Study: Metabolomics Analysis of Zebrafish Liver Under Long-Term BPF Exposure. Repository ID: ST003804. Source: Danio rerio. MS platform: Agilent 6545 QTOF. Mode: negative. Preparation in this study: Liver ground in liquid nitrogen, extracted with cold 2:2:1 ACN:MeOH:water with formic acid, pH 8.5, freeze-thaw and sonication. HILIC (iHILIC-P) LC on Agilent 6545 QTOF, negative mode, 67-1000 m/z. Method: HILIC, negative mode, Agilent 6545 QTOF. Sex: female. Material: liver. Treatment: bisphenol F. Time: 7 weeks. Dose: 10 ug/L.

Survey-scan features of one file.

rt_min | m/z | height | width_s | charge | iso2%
4.80 | 237.1 | 4.5e2 | 56 | - | -
4.81 | 146.1 | 5.6e2 | 6 | - | -
4.81 | 184.1 | 5.1e2 | 73 | - | -
4.83 | 105.0 | 8.3e2 | 9 | - | -
4.83 | 171.0 | 7.0e2 | 21 | - | -
4.86 | 171.1 | 1.6e3 | 7 | - | -
4.86 | 173.0 | 1.2e3 | 7 | - | -
4.88 | 116.1 | 3.0e3 | 4 | - | -
4.88 | 210.9 | 2.4e3 | 14 | - | -
4.88 | 286.9 | 7.6e2 | 10 | - | -
4.90 | 208.9 | 5.0e3 | 13 | 1 | -
4.90 | 173.1 | 3.2e3 | 5 | - | -
4.90 | 346.9 | 6.1e2 | 15 | - | -
4.90 | 165.0 | 4.5e2 | 15 | - | -
4.91 | 229.0 | 2.4e3 | 12 | - | -
4.91 | 246.1 | 1.2e3 | 10 | - | -
4.91 | 171.1 | 8.3e2 | 5 | - | -
4.91 | 113.0 | 6.2e2 | 40 | - | -
4.91 | 175.1 | 6.0e2 | 10 | - | -
4.91 | 226.0 | 5.2e2 | 13 | - | -
4.93 | 227.0 | 6.7e3 | 14 | 1 | -
4.93 | 116.1 | 6.0e3 | 6 | - | -
4.93 | 99.0 | 5.4e3 | 8 | - | -
4.93 | 132.0 | 1.4e3 | 7 | - | -
4.93 | 132.9 | 8.3e2 | 8 | - | -
4.93 | 131.0 | 6.6e2 | 7 | - | -
4.93 | 209.0 | 4.5e2 | 6 | - | -
4.95 | 97.0 | 1.7e4 | 8 | - | -
4.95 | 134.9 | 1.3e3 | 9 | - | -
4.95 | 195.8 | 1.1e3 | 7 | - | -
4.95 | 197.8 | 9.4e2 | 8 | - | -
4.95 | 134.9 | 8.3e2 | 8 | - | -
4.95 | 199.8 | 5.3e2 | 7 | - | -
4.95 | 92.9 | 5.0e2 | 7 | - | -
4.98 | 179.1 | 2.2e3 | 10 | - | -
4.98 | 149.0 | 8.5e2 | 10 | - | -
4.98 | 212.0 | 6.9e2 | 9 | - | -
5.00 | 114.1 | 1.1e4 | 9 | - | -
5.00 | 123.9 | 7.1e2 | 18 | - | -
5.00 | 174.0 | 4.9e2 | 34 | - | -
